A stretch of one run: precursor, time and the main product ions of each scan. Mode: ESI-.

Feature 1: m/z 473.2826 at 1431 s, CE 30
{"moz": [54.0672, 61.9872, 284.2621, 459.0451, 473.2824], "I": [0.03, 0.03, 0.03, 0.03, 1.00]}

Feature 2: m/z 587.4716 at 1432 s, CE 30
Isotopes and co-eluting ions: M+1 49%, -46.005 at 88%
{"moz": [150.9880, 269.1940, 346.3486, 402.2881, 464.4622], "I": [1.00, 0.75, 0.84, 0.83, 0.79]}

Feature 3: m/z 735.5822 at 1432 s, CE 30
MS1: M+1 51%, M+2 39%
{"moz": [91.0211, 116.9734, 117.1529, 171.1238, 178.8389, 257.3049, 264.8855, 322.6500, 411.8843, 583.4362], "I": [1.00, 0.62, 0.57, 0.71, 0.61, 0.66, 0.85, 0.74, 0.77, 0.67]}

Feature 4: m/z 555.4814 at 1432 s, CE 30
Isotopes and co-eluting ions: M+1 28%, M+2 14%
{"moz": [91.0210, 93.0002, 93.0166, 107.1187, 133.0681, 162.0367, 445.4418, 463.4513, 535.4908, 549.4790], "I": [0.83, 0.14, 1.00, 0.07, 0.10, 0.07, 0.08, 0.81, 0.21, 0.09]}

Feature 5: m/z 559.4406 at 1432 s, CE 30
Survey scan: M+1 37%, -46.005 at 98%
{"moz": [66.0016, 71.8935, 90.1278, 107.8748, 150.9878, 265.0164, 346.0113], "I": [0.59, 0.55, 0.57, 0.57, 1.00, 0.58, 0.53]}

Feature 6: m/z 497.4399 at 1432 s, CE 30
{"moz": [59.0128, 91.0210, 93.0003, 210.2281, 232.7509, 290.3157, 295.1286, 448.0375, 481.4084, 494.5968], "I": [0.12, 0.52, 0.07, 1.00, 0.06, 0.06, 0.06, 0.06, 0.58, 0.06]}

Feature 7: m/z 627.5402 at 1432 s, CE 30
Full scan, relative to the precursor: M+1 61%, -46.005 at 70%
{"moz": [172.1678, 210.1974, 210.2162, 210.2350, 249.3118, 434.3060, 467.5287, 473.2586, 554.1653, 563.6920], "I": [0.16, 0.32, 1.00, 0.26, 0.15, 0.16, 0.16, 0.16, 0.17, 0.20]}

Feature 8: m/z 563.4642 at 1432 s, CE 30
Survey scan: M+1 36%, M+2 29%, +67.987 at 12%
{"moz": [55.9910, 59.0128, 132.1064, 134.9953, 206.2639, 211.8187, 495.4781], "I": [0.26, 0.33, 0.24, 0.25, 0.27, 0.25, 1.00]}

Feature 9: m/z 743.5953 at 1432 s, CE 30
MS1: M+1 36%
{"moz": [59.9284, 61.9873, 85.1049, 212.9596, 244.2298, 523.0499, 553.3771], "I": [0.06, 1.00, 0.06, 0.34, 0.06, 0.07, 0.07]}

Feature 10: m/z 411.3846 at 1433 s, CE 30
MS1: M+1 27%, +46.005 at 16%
{"moz": [59.0127, 207.9502, 275.9387, 315.2259, 324.7260, 365.3791, 367.3581, 381.3758, 384.7764, 411.3841], "I": [0.40, 0.05, 0.06, 0.04, 0.04, 0.12, 0.06, 0.18, 0.04, 1.00]}

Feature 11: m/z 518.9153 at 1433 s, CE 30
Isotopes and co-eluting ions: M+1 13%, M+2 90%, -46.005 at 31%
{"moz": [68.0520, 151.0988, 189.1742, 258.8672, 264.2919], "I": [0.83, 1.00, 0.78, 0.76, 0.89]}

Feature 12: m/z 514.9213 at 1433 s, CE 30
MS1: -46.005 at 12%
{"moz": [51.0565, 91.0210, 191.1344, 198.9009, 241.1946, 311.1689, 375.9372, 376.8589, 422.4079], "I": [0.30, 0.46, 0.32, 0.28, 0.36, 1.00, 0.34, 0.35, 0.39]}

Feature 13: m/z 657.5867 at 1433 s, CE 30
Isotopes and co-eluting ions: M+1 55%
{"moz": [68.9946, 103.9984, 112.9846, 188.9026, 257.1693, 355.9005, 567.8592, 627.9908, 648.8395], "I": [0.46, 0.42, 1.00, 0.39, 0.39, 0.40, 0.51, 0.45, 0.45]}

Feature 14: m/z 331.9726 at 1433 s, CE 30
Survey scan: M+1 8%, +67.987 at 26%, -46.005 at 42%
{"moz": [70.0062, 78.0502, 106.9853, 108.9982, 112.9844, 128.0092, 195.9969, 213.9648, 217.9793], "I": [0.04, 0.05, 0.08, 0.06, 0.08, 1.00, 0.06, 0.18, 0.33]}

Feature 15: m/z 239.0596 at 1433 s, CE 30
{"moz": [91.0209, 102.9558, 112.9846, 154.0625, 186.9036, 195.1386, 223.0280], "I": [0.07, 0.43, 0.06, 0.06, 0.03, 0.13, 1.00]}

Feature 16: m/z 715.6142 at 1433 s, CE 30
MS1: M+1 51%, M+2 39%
{"moz": [78.0598, 112.9844, 178.9560, 210.9109, 655.5519], "I": [0.08, 0.07, 0.07, 1.00, 0.09]}

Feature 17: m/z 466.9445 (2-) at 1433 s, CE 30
{"moz": [87.0441, 112.9847, 210.8854, 210.9036, 214.5604, 214.5705, 302.6015, 395.3896, 423.4214, 437.4370], "I": [0.37, 0.23, 0.19, 0.39, 0.16, 0.32, 0.17, 0.18, 1.00, 0.56]}

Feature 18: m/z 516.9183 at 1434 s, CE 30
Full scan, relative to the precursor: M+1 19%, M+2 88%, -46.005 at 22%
{"moz": [66.0481, 68.0252, 104.0564, 143.1830, 210.8043, 420.8991, 460.3518], "I": [0.08, 0.07, 0.07, 0.07, 1.00, 0.08, 0.09]}

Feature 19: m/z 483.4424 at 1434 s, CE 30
{"moz": [59.0127, 72.9921, 75.0078, 85.0286, 91.0210, 148.9435, 380.7615, 391.3605, 467.3925, 483.4425], "I": [0.14, 0.10, 0.08, 0.12, 0.14, 0.09, 0.08, 0.08, 0.17, 1.00]}

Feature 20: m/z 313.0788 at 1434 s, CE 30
{"moz": [59.0128, 59.0757, 74.9896, 91.0210, 119.1093, 276.8627, 280.9164], "I": [0.32, 0.11, 0.13, 1.00, 0.11, 0.12, 0.23]}

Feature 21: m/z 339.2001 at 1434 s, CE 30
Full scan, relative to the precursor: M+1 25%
{"moz": [128.0094, 199.0969, 261.8165, 271.2277, 339.1999], "I": [0.02, 0.02, 0.02, 0.02, 1.00]}

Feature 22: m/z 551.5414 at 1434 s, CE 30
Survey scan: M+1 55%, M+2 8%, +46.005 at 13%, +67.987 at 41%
{"moz": [59.0127, 60.8859, 91.0211, 169.1464, 191.1992, 320.1170, 325.0955, 507.5133, 521.5325, 551.5403], "I": [0.62, 0.08, 0.13, 0.07, 0.09, 0.08, 0.09, 0.10, 0.24, 1.00]}

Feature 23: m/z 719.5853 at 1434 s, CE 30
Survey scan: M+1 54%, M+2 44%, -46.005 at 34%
{"moz": [54.0089, 59.0128, 61.9872, 112.9846, 205.7958, 251.0512, 290.7913, 331.3890, 556.1742], "I": [0.36, 0.39, 1.00, 0.48, 0.43, 0.38, 0.44, 0.40, 0.44]}

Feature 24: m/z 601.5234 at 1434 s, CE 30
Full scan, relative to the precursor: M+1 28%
{"moz": [58.0839, 102.0412, 369.3911, 380.9341, 381.2812, 398.1281, 413.3595, 569.8433], "I": [0.69, 0.68, 0.71, 0.78, 0.83, 0.76, 0.84, 1.00]}

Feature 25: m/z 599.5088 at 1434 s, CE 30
{"moz": [53.9676, 64.0976, 91.0212, 210.2425, 210.2590, 388.7780, 596.2089], "I": [0.39, 0.59, 1.00, 0.44, 0.92, 0.51, 0.50]}

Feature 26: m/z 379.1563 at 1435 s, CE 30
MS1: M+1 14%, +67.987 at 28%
{"moz": [112.9715, 154.1665, 159.1481, 163.1763, 174.9558, 211.9537, 214.0434, 230.1333, 285.2835, 311.1687], "I": [0.03, 0.04, 0.04, 0.04, 0.24, 0.33, 0.03, 0.03, 0.04, 1.00]}

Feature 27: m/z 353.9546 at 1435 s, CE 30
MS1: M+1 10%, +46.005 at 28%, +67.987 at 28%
{"moz": [62.9770, 106.9853, 147.0850, 159.1951, 217.9792, 285.9677], "I": [0.02, 0.14, 0.02, 0.03, 1.00, 0.05]}

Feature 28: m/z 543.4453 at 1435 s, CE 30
{"moz": [78.9850, 79.0042, 321.9790, 505.8940], "I": [0.89, 0.87, 1.00, 0.94]}

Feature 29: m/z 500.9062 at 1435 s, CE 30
{"moz": [91.0211, 93.0166, 139.8945, 213.8956, 297.1540], "I": [0.19, 0.38, 0.20, 1.00, 0.35]}

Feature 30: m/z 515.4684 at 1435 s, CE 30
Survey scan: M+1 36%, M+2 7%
{"moz": [171.2132, 242.2081, 300.9890, 311.1692, 364.0166], "I": [0.43, 0.40, 0.48, 1.00, 0.51]}

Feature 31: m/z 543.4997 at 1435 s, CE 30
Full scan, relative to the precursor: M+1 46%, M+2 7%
{"moz": [77.0645, 110.8990, 119.0991, 182.8592, 300.7284, 308.7228, 472.4622], "I": [0.80, 0.85, 0.75, 0.84, 0.88, 1.00, 0.96]}

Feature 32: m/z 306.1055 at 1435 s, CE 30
{"moz": [61.9873, 80.9901, 102.9557, 170.8517, 183.9520, 274.3315], "I": [1.00, 0.06, 0.28, 0.06, 0.06, 0.06]}

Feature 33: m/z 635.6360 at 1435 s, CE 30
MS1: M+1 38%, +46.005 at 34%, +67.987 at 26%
{"moz": [59.0128, 60.9683, 61.9873, 68.9982, 149.0578, 165.8419, 178.9669, 199.0980, 635.6373], "I": [0.83, 0.18, 0.64, 0.17, 0.25, 0.21, 0.22, 0.23, 1.00]}

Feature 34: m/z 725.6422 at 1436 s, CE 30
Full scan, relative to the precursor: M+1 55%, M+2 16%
{"moz": [53.9246, 85.1095, 116.9036, 129.0621, 175.1395, 210.9818, 210.9947, 283.0563, 524.4901, 682.7473], "I": [0.13, 0.14, 0.16, 0.15, 0.13, 0.74, 1.00, 0.16, 0.16, 0.17]}

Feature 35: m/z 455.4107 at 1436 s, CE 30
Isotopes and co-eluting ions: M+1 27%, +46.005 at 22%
{"moz": [54.9574, 59.0127, 85.0283, 110.9303, 399.6548, 439.3600, 455.4096], "I": [0.07, 0.13, 0.08, 0.08, 0.08, 0.15, 1.00]}

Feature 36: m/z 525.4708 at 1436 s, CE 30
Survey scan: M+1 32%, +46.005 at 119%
{"moz": [50.9684, 61.9871, 91.0210, 93.0004, 176.9033, 380.1153, 433.4047, 433.4414, 452.4510, 509.4402], "I": [0.08, 0.09, 0.94, 0.14, 0.09, 0.09, 0.10, 0.10, 0.10, 1.00]}

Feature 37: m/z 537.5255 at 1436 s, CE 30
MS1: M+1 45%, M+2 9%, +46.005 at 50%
{"moz": [59.0127, 91.0210, 190.8052, 254.8060, 264.8398, 314.7115, 349.2957, 424.8445, 507.5145, 537.5250], "I": [1.00, 0.17, 0.07, 0.07, 0.07, 0.07, 0.07, 0.08, 0.25, 0.78]}

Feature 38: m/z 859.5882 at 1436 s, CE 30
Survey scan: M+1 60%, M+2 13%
{"moz": [86.0368, 100.9325, 115.9196, 158.9747, 787.6069], "I": [0.03, 0.71, 1.00, 0.66, 0.04]}

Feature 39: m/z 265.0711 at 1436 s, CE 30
{"moz": [61.9873, 96.9590, 105.0660, 112.9845, 128.0091, 129.0066, 129.0124, 136.9202], "I": [0.26, 0.70, 0.22, 1.00, 0.42, 0.32, 0.60, 0.25]}

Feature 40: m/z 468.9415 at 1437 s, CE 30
{"moz": [59.0126, 65.9280, 112.9845, 236.2908, 285.9685, 291.7386, 401.0035, 405.1940, 424.4262, 428.8475], "I": [1.00, 0.19, 0.29, 0.20, 0.25, 0.19, 0.21, 0.20, 0.48, 0.20]}

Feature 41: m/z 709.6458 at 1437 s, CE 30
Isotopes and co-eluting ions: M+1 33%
{"moz": [91.0210, 156.1765, 161.0223, 162.1846, 185.1813, 232.8141, 419.2584], "I": [1.00, 0.39, 0.39, 0.44, 0.35, 0.41, 0.41]}

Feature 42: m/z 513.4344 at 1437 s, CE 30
{"moz": [74.9897, 91.0210, 93.0167, 98.9853, 162.1800, 210.8678, 306.8824, 340.9734, 370.7897, 421.4044], "I": [0.11, 1.00, 0.30, 0.07, 0.07, 0.83, 0.07, 0.08, 0.07, 0.54]}

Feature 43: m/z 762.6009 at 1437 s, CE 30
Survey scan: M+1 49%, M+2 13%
{"moz": [61.9873], "I": [1.00]}

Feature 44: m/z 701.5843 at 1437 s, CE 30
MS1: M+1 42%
{"moz": [80.9177, 83.0838, 93.9790, 157.0399, 191.0262, 213.0817, 213.0944, 230.0240], "I": [0.28, 0.24, 0.32, 0.23, 0.27, 0.53, 1.00, 0.32]}

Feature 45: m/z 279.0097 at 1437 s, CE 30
{"moz": [64.9730, 67.9728, 124.9992, 128.0092, 177.9374, 215.1147, 236.9159, 243.1102, 268.2310, 273.2290], "I": [0.03, 0.03, 0.03, 1.00, 0.03, 0.14, 0.05, 0.13, 0.03, 0.03]}

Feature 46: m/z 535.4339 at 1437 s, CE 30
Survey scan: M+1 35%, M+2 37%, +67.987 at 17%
{"moz": [59.0127, 95.8707, 125.0717, 244.2234, 339.2007, 365.9913, 467.4468, 475.8107, 512.8434], "I": [0.55, 0.24, 0.27, 0.27, 0.34, 0.27, 1.00, 0.27, 0.35]}

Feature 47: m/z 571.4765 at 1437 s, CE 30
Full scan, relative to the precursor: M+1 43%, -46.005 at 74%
{"moz": [91.0210, 93.0002, 118.0427, 153.8279, 157.0291, 280.7492, 340.6894, 566.3292], "I": [1.00, 0.80, 0.65, 0.61, 0.72, 0.68, 0.74, 0.79]}

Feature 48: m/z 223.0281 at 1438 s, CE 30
{"moz": [90.0784, 93.9490, 119.1357, 139.0062, 153.1376, 155.0011, 162.1711, 162.8924, 223.0281], "I": [0.02, 0.02, 0.02, 0.03, 0.02, 0.04, 0.02, 0.03, 1.00]}

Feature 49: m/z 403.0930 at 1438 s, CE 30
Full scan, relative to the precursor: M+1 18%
{"moz": [74.9876, 100.9326, 110.8754, 115.9197, 128.9959, 132.8942, 158.9747, 211.9942, 397.4643], "I": [0.16, 0.87, 0.20, 1.00, 0.15, 0.20, 0.85, 0.17, 0.17]}

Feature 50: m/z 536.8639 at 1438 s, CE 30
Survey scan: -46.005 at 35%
{"moz": [59.0128, 91.0209, 101.9305, 149.0858, 172.9789, 186.8756, 340.8622, 349.3307, 501.2643, 507.5152], "I": [1.00, 0.30, 0.20, 0.25, 0.27, 0.24, 0.29, 0.28, 0.28, 0.38]}

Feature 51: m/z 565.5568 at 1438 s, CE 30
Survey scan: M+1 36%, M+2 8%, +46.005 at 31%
{"moz": [59.0127, 91.0209, 214.0437, 227.1555, 302.7378, 371.9079, 442.2148, 481.4089, 535.5457, 565.5565], "I": [1.00, 0.25, 0.09, 0.09, 0.09, 0.09, 0.09, 0.11, 0.24, 0.83]}

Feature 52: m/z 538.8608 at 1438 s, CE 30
{"moz": [59.0127, 61.9873, 91.0210, 126.1243, 129.9310, 230.0525, 298.7502, 508.5170], "I": [1.00, 0.17, 0.45, 0.18, 0.20, 0.17, 0.23, 0.35]}

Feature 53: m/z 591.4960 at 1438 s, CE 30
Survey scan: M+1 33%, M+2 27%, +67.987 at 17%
{"moz": [172.9295, 261.1039, 272.7740, 300.9377, 343.8848, 415.9773, 473.4386, 478.8507, 523.5099], "I": [0.53, 0.49, 0.47, 0.63, 0.63, 0.51, 0.56, 0.54, 1.00]}

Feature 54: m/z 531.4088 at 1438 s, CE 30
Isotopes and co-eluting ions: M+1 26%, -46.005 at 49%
{"moz": [51.9489, 58.9180, 106.0081, 174.8153, 262.0649, 271.2690, 363.4084, 426.8296, 475.3423, 483.5423], "I": [0.75, 0.69, 0.89, 0.89, 0.83, 0.80, 0.85, 0.91, 0.85, 1.00]}

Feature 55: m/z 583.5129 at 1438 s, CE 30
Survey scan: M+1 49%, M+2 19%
{"moz": [88.1098, 91.0210, 93.0167, 111.9092, 133.0678, 272.9559, 311.1691, 381.2074, 491.4846], "I": [0.14, 1.00, 0.97, 0.13, 0.15, 0.13, 0.13, 0.14, 0.92]}

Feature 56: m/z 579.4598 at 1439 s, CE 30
{"moz": [59.0127, 61.9873, 72.0875, 91.0209, 147.1583, 211.7714, 211.7839, 412.1582, 549.5599, 576.7686], "I": [0.84, 0.15, 0.18, 0.34, 0.15, 0.46, 1.00, 0.19, 0.35, 0.17]}

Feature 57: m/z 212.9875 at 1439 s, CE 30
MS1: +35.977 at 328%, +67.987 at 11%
{"moz": [61.9874, 93.0336, 118.9232, 128.0092, 145.0863, 152.9855, 168.9886], "I": [0.03, 0.03, 0.04, 1.00, 0.02, 0.02, 0.06]}

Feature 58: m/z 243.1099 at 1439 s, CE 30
{"moz": [59.0126, 100.9324, 115.0504, 115.9196, 146.9603, 159.1241, 174.9554, 187.1194, 197.1904, 215.1147], "I": [0.10, 0.07, 0.06, 0.13, 0.50, 0.12, 1.00, 0.37, 0.07, 0.67]}

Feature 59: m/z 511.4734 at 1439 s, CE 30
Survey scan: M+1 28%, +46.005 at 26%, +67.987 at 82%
{"moz": [59.0127, 75.0077, 91.0210, 93.0004, 160.1865, 168.0920, 277.9924, 330.0952, 495.4249, 511.4745], "I": [0.18, 0.16, 0.54, 0.14, 0.11, 0.11, 0.10, 0.11, 0.41, 1.00]}

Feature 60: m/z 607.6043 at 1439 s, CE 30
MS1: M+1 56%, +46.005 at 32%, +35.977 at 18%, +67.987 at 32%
{"moz": [59.0128, 69.9248, 91.0212, 126.0141, 170.9616, 210.2331, 210.2485, 210.2684, 304.9616, 607.6017], "I": [0.52, 0.18, 0.34, 0.19, 0.19, 0.18, 0.71, 1.00, 0.18, 0.99]}

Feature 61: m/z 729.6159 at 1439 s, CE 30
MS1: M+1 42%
{"moz": [54.9260, 71.9766, 91.0211, 158.8911, 285.3238, 335.2675, 549.0245, 683.6103], "I": [0.52, 0.59, 0.62, 0.58, 0.73, 0.59, 0.68, 1.00]}

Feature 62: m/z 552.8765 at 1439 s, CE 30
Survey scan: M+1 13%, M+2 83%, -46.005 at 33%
{"moz": [59.0126, 61.8892, 91.0211, 109.9207, 298.0971, 347.3230, 419.4553, 454.0712, 484.1169, 537.4716], "I": [0.97, 0.19, 1.00, 0.28, 0.20, 0.25, 0.23, 0.21, 0.29, 0.62]}

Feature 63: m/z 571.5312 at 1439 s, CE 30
{"moz": [91.0210, 131.1697, 157.9670, 216.8222, 401.2460, 447.2288, 457.6510, 476.1780, 485.1207, 524.8635], "I": [1.00, 0.62, 0.63, 0.65, 0.64, 0.65, 0.70, 0.60, 0.61, 0.75]}

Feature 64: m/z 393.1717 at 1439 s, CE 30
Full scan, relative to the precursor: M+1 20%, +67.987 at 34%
{"moz": [50.9080, 71.0907, 85.9515, 111.8857, 184.8755, 210.2686, 275.9182, 325.1844, 367.9281], "I": [0.04, 0.04, 0.04, 0.04, 0.04, 0.68, 0.04, 1.00, 0.04]}

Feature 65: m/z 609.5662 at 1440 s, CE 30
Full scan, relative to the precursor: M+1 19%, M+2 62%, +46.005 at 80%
{"moz": [91.0210, 210.2354, 210.2538, 220.9246, 266.8622, 315.6728, 335.0238, 432.4657, 593.5331, 609.5690], "I": [1.00, 0.20, 0.78, 0.15, 0.15, 0.15, 0.16, 0.15, 0.58, 0.27]}

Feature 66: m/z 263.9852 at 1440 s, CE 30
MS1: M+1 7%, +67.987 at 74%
{"moz": [61.9872, 128.0092, 195.9974], "I": [0.06, 1.00, 0.04]}

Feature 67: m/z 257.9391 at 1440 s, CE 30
{"moz": [50.9199, 74.9139, 128.0092, 143.8118, 257.9391], "I": [0.01, 0.01, 0.05, 0.01, 1.00]}

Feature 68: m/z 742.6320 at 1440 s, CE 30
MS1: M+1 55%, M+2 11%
{"moz": [59.0535, 61.9872, 213.9647, 213.9766, 289.1460, 347.6542, 539.1207], "I": [0.04, 1.00, 0.09, 0.11, 0.04, 0.05, 0.05]}

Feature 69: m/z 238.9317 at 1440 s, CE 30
{"moz": [69.9098, 91.0208, 102.9558, 105.0001, 146.9692, 154.0627, 169.9712, 195.1386, 210.0246, 223.0280], "I": [0.02, 0.05, 0.43, 0.03, 0.02, 0.07, 0.03, 0.19, 0.02, 1.00]}

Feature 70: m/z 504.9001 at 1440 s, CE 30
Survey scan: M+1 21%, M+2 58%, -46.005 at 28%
{"moz": [51.9702, 52.9575, 361.3796, 423.4043], "I": [0.90, 1.00, 0.89, 0.89]}

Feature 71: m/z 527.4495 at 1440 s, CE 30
{"moz": [74.9897, 91.0210, 93.0167, 133.0316, 147.1916, 369.3329, 381.3624, 398.7211, 435.4217, 507.4603], "I": [0.07, 0.58, 1.00, 0.07, 0.04, 0.05, 0.05, 0.06, 0.44, 0.25]}

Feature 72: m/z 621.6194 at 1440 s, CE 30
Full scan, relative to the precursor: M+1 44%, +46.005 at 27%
{"moz": [59.0127, 91.0211, 210.2213, 210.2409, 210.2575, 253.8543, 328.7369, 537.4714, 591.6106, 621.6201], "I": [1.00, 0.44, 0.88, 0.88, 0.26, 0.22, 0.23, 0.24, 0.28, 0.82]}

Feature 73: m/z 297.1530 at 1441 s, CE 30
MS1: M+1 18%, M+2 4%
{"moz": [69.9321, 70.0839, 92.9268, 102.9556, 116.0027, 149.0084, 210.2538, 210.2661, 281.0161, 297.1529], "I": [0.01, 0.01, 0.02, 0.01, 0.01, 0.01, 0.02, 0.08, 0.01, 1.00]}

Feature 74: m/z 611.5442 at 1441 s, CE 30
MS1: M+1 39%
{"moz": [72.9372, 73.9805, 91.0209, 93.0165, 288.8710, 381.3914, 519.5142, 573.2822, 591.5529, 603.9173], "I": [0.17, 0.17, 1.00, 0.84, 0.17, 0.16, 0.87, 0.16, 0.22, 0.16]}

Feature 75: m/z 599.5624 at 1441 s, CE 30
{"moz": [68.9613, 91.0209, 215.9407, 332.0644, 403.8432], "I": [0.38, 1.00, 0.42, 0.45, 0.42]}

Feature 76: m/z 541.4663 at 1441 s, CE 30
{"moz": [76.0189, 91.0210, 93.0002, 93.0165, 108.8521, 123.9516, 180.8736, 227.0997, 241.0409, 449.4364], "I": [0.07, 1.00, 0.15, 0.23, 0.06, 0.07, 0.07, 0.07, 0.06, 0.46]}

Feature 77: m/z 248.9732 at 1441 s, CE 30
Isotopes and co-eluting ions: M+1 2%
{"moz": [112.9846, 154.9730, 210.8133, 248.9731], "I": [0.09, 0.01, 0.01, 1.00]}

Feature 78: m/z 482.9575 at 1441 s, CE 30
{"moz": [59.0127, 75.0076, 91.0208, 97.9742, 107.9355, 132.0918, 197.9670, 248.9209, 452.4547, 467.3918], "I": [1.00, 0.25, 0.39, 0.23, 0.17, 0.25, 0.20, 0.18, 0.30, 0.61]}

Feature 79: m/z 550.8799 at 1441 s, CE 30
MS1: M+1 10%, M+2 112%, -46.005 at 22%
{"moz": [54.0110, 59.0127, 70.9474, 85.0208, 87.0154, 291.1932, 337.7689, 375.6822, 394.1191, 481.4599], "I": [0.39, 1.00, 0.40, 0.35, 0.32, 0.37, 0.34, 0.34, 0.37, 0.36]}

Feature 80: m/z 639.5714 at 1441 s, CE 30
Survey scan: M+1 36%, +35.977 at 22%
{"moz": [91.0211, 93.0166, 94.0046, 104.1079, 210.2190, 210.2318, 228.7737, 255.2190, 547.5453, 619.5840], "I": [0.76, 0.45, 0.13, 0.12, 0.87, 1.00, 0.13, 0.11, 0.49, 0.20]}

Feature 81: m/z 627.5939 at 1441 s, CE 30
{"moz": [52.9411, 53.8997, 61.9509, 127.8752, 158.9216, 210.1974, 210.2151, 210.2346], "I": [0.15, 0.16, 0.14, 0.16, 0.18, 0.33, 1.00, 0.29]}

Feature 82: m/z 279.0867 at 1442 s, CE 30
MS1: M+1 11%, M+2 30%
{"moz": [63.0124, 75.0076, 128.0092, 210.2166, 210.2292, 213.8877, 215.1146, 236.9162, 239.8891, 243.1101], "I": [0.03, 0.03, 1.00, 0.33, 0.13, 0.03, 0.13, 0.06, 0.03, 0.11]}

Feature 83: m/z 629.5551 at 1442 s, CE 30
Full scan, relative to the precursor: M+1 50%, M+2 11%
{"moz": [57.0208, 91.0207, 165.8250, 165.8364, 171.9004, 314.2711, 494.2463, 545.0839], "I": [0.84, 0.96, 1.00, 0.83, 0.83, 0.88, 0.99, 0.93]}

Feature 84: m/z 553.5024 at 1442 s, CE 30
{"moz": [59.0128, 61.9874, 91.0210, 93.0002, 210.9659, 210.9786, 216.9134, 428.0240, 461.4361, 537.4713], "I": [0.14, 0.12, 1.00, 0.23, 0.90, 0.29, 0.10, 0.10, 0.15, 0.75]}

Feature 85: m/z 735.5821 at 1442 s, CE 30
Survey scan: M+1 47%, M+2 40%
{"moz": [91.0210, 248.7633, 385.8802, 529.3974], "I": [1.00, 0.80, 0.76, 0.82]}

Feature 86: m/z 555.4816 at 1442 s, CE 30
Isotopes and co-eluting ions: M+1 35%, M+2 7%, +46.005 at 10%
{"moz": [74.9896, 91.0211, 93.0166, 133.0677, 210.8630, 210.8764, 210.8854, 463.4529, 524.7449, 535.4903], "I": [0.12, 0.80, 1.00, 0.09, 0.36, 0.62, 0.15, 0.89, 0.09, 0.18]}

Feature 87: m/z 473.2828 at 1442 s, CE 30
{"moz": [57.0361, 62.9901, 77.9700, 110.9113, 130.8547, 247.2407, 395.4458, 473.2825], "I": [0.03, 0.03, 0.03, 0.04, 0.05, 0.03, 0.03, 1.00]}

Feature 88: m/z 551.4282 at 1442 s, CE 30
{"moz": [59.0127, 73.9592, 91.0210, 103.0213, 144.9287, 182.0621, 277.7849, 483.4429, 507.5142, 521.5297], "I": [1.00, 0.16, 0.26, 0.17, 0.18, 0.16, 0.16, 0.21, 0.31, 0.63]}

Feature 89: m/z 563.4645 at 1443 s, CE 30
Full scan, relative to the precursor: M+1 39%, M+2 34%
{"moz": [79.9937, 86.9733, 115.9922, 201.9960, 258.8309, 326.7151, 326.9627, 336.4139, 479.0303, 495.4795], "I": [0.34, 0.36, 0.37, 0.35, 0.35, 0.33, 0.37, 0.38, 0.34, 1.00]}

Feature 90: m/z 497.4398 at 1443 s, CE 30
{"moz": [80.0508, 91.0211, 93.0003, 141.1157, 190.0196, 210.2232, 210.2358, 210.2435, 463.6515, 481.4084], "I": [0.08, 0.58, 0.12, 0.08, 0.07, 0.88, 0.36, 0.12, 0.09, 1.00]}

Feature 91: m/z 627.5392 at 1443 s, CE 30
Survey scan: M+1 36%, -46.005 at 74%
{"moz": [60.9959, 91.0209, 164.7971, 240.1198, 254.1567, 332.8777, 457.3456, 458.2000, 509.0052, 517.3542], "I": [0.77, 1.00, 0.79, 0.85, 0.74, 0.76, 0.92, 0.79, 0.96, 0.81]}

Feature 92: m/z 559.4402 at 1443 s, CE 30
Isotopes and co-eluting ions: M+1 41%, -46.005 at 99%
{"moz": [73.8883, 100.9021, 110.0342, 150.9880, 177.1819, 268.0247, 423.3474, 524.7308], "I": [0.75, 0.69, 0.80, 1.00, 0.78, 0.84, 0.80, 1.00]}

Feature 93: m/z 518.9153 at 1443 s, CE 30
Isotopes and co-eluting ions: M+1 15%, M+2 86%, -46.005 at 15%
{"moz": [70.9115, 75.0194, 84.0120, 210.2310, 210.2386, 210.2507, 223.8016, 349.2944, 403.0168, 436.4143], "I": [0.09, 0.08, 0.08, 0.20, 0.22, 1.00, 0.08, 0.08, 0.08, 0.09]}

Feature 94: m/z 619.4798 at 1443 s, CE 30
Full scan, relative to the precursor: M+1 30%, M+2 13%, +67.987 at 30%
{"moz": [68.9659, 83.0314, 158.0678, 212.9667, 247.7347, 432.1568, 486.7033, 493.8066, 515.5825, 602.4354], "I": [0.14, 0.15, 0.14, 1.00, 0.14, 0.15, 0.16, 0.14, 0.13, 0.17]}

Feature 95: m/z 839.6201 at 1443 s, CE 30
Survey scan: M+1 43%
{"moz": [100.9326, 115.9196, 139.0058, 158.9748, 187.1746, 243.8506, 273.2889, 495.9634, 610.7122, 729.4264], "I": [0.56, 1.00, 0.27, 0.56, 0.12, 0.12, 0.14, 0.14, 0.15, 0.12]}

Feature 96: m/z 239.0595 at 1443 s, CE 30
{"moz": [84.0606, 91.0212, 102.9558, 112.9846, 154.0629, 167.1432, 195.1385, 212.2298, 212.2425, 223.0281], "I": [0.02, 0.06, 0.48, 0.03, 0.05, 0.03, 0.18, 0.12, 0.07, 1.00]}

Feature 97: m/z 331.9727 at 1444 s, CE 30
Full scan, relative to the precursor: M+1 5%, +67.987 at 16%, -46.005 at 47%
{"moz": [85.1024, 93.8701, 106.9853, 107.0941, 112.9846, 128.0092, 156.1752, 173.0610, 195.9970, 217.9794], "I": [0.04, 0.05, 0.14, 0.05, 0.07, 1.00, 0.05, 0.05, 0.09, 0.34]}

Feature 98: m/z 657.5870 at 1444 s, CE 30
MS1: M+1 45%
{"moz": [51.9202, 112.9845, 114.0069, 263.9812, 318.3257, 433.4287], "I": [0.61, 1.00, 0.61, 0.64, 0.69, 0.78]}

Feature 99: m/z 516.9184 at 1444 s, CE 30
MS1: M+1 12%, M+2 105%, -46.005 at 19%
{"moz": [132.0851, 264.7433, 451.3988, 468.1249, 508.7681], "I": [0.95, 0.91, 0.96, 1.00, 0.96]}

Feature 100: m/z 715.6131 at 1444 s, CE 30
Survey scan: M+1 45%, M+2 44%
{"moz": [54.0690, 100.9325, 112.9773, 186.1713, 210.7721, 210.7821, 233.0656, 255.8494, 297.9528, 321.3176], "I": [0.08, 0.11, 0.08, 0.07, 0.17, 1.00, 0.07, 0.08, 0.07, 0.09]}

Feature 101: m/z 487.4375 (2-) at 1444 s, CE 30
{"moz": [184.4627, 210.7524, 210.7701, 214.5591, 214.5695, 214.5806, 302.6008, 342.4852, 429.4743, 954.3871], "I": [0.31, 0.33, 1.00, 0.48, 0.83, 0.26, 0.51, 0.25, 0.28, 0.26]}

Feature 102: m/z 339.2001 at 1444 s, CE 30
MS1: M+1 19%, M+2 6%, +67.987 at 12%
{"moz": [70.8773, 76.9116, 87.8665, 114.1263, 128.0093, 194.9885, 210.8053, 210.8163, 310.9546, 339.1999], "I": [0.01, 0.01, 0.02, 0.01, 0.03, 0.01, 0.21, 0.03, 0.02, 1.00]}

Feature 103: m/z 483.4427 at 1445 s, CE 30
{"moz": [59.0126, 72.9920, 75.0076, 91.0210, 110.9524, 210.9127, 278.9633, 464.6988, 467.3918, 483.4410], "I": [0.14, 0.07, 0.09, 0.13, 0.07, 0.83, 0.08, 0.07, 0.18, 1.00]}

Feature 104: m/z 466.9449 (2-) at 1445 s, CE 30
{"moz": [72.5851, 87.0439, 112.9846, 122.4475, 150.8806, 277.3739, 302.5871, 302.6082, 423.4207, 437.4370], "I": [0.08, 0.21, 0.12, 0.08, 0.08, 0.08, 0.15, 0.23, 1.00, 0.50]}

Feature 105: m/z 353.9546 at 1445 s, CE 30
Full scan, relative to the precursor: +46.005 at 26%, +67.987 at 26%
{"moz": [106.9852, 120.1090, 151.9879, 217.9792, 242.9692, 252.0880, 285.9663, 325.0461, 340.0351], "I": [0.14, 0.03, 0.03, 1.00, 0.03, 0.03, 0.06, 0.03, 0.03]}

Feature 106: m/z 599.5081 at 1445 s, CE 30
{"moz": [75.0373, 82.9619, 88.9318, 91.0210, 97.9523, 155.8593, 195.8258, 299.1185, 519.8259, 550.3990], "I": [0.55, 0.44, 0.47, 1.00, 0.52, 0.44, 0.45, 0.47, 0.46, 0.57]}

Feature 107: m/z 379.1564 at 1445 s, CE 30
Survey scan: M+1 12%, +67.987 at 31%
{"moz": [115.8609, 119.8408, 174.9554, 311.1686, 371.8492], "I": [0.03, 0.03, 0.20, 1.00, 0.04]}

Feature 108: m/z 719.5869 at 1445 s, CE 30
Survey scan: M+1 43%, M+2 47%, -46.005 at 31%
{"moz": [61.9873, 418.1992, 514.3222, 558.2939, 619.3626, 622.9907, 692.7832, 699.1774], "I": [1.00, 0.43, 0.44, 0.44, 0.44, 0.45, 0.46, 0.78]}

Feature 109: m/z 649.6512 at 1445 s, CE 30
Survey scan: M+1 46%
{"moz": [59.0127, 91.0211, 91.8912, 127.8371, 342.3307, 344.8054, 590.3913, 649.6497], "I": [1.00, 0.59, 0.21, 0.21, 0.22, 0.23, 0.21, 0.72]}

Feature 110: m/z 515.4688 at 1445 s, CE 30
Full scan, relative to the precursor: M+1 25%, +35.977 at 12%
{"moz": [61.9829, 91.0209, 113.0139, 215.2257, 311.1681, 346.3629, 448.1383], "I": [0.55, 0.92, 0.60, 0.61, 1.00, 0.63, 0.64]}

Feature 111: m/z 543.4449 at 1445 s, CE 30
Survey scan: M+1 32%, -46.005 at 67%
{"moz": [184.0201, 200.7631, 396.9286, 405.3908, 454.6839, 525.8037], "I": [0.89, 0.76, 0.79, 1.00, 0.77, 0.95]}

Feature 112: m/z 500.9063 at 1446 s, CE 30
{"moz": [92.8900, 93.0165, 171.8487, 231.1891, 238.0262, 297.1520, 306.7671, 370.0731, 381.4130, 408.3935], "I": [0.39, 1.00, 0.37, 0.45, 0.41, 0.46, 0.38, 0.45, 0.50, 0.44]}

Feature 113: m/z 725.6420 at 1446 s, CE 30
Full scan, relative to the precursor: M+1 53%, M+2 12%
{"moz": [61.9872, 64.0704, 112.9845, 139.1303, 263.7664, 281.9934, 693.9506], "I": [0.72, 0.83, 1.00, 0.65, 0.82, 0.76, 0.71]}

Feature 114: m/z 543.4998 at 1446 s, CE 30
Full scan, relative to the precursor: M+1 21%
{"moz": [56.9300, 79.9975, 91.0210, 93.0165, 98.0539, 131.0735, 249.7280, 376.3517, 410.8104, 493.4466], "I": [0.58, 0.60, 0.66, 1.00, 0.61, 0.69, 0.58, 0.60, 0.63, 0.59]}

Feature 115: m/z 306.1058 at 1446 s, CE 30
{"moz": [61.9872, 97.9611, 102.9557, 120.9376, 213.8802, 213.8916, 227.8266, 237.2090, 255.9790], "I": [1.00, 0.05, 0.19, 0.05, 0.10, 0.28, 0.05, 0.06, 0.06]}

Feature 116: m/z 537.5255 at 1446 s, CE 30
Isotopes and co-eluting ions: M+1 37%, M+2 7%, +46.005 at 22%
{"moz": [59.0127, 82.8735, 91.0209, 105.1009, 129.9749, 464.4144, 470.9955, 507.5143, 510.3122, 537.5247], "I": [1.00, 0.06, 0.17, 0.07, 0.08, 0.06, 0.06, 0.33, 0.06, 0.77]}

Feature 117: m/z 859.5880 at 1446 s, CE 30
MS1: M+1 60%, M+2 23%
{"moz": [100.9326, 115.9197, 119.9404, 158.9746, 167.2057, 210.9893, 343.8141, 381.3826, 477.1143, 720.8711], "I": [0.67, 1.00, 0.04, 0.76, 0.04, 0.45, 0.04, 0.04, 0.04, 0.04]}

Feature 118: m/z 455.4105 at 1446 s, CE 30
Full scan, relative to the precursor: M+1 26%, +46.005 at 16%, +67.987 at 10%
{"moz": [59.0127, 69.0152, 85.0283, 91.0208, 94.1043, 162.2092, 365.3792, 439.3618, 444.4482, 455.4106], "I": [0.14, 0.07, 0.08, 0.12, 0.07, 0.07, 0.08, 0.12, 0.07, 1.00]}

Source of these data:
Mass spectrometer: Thermo Q Exactive HF-X Orbitrap
Study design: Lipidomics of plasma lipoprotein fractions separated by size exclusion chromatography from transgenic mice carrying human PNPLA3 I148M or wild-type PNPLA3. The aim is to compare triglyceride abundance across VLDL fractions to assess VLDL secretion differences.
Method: reversed phase C30, polarity switching
Run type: pooled QC
Sample: chromatography: Reversed phase; Thermo Accucore C30 (150 x 2.1 mm, 2.6 µm); sample source: Plasma VLDL Fraction; sec fraction: QC Pool
Data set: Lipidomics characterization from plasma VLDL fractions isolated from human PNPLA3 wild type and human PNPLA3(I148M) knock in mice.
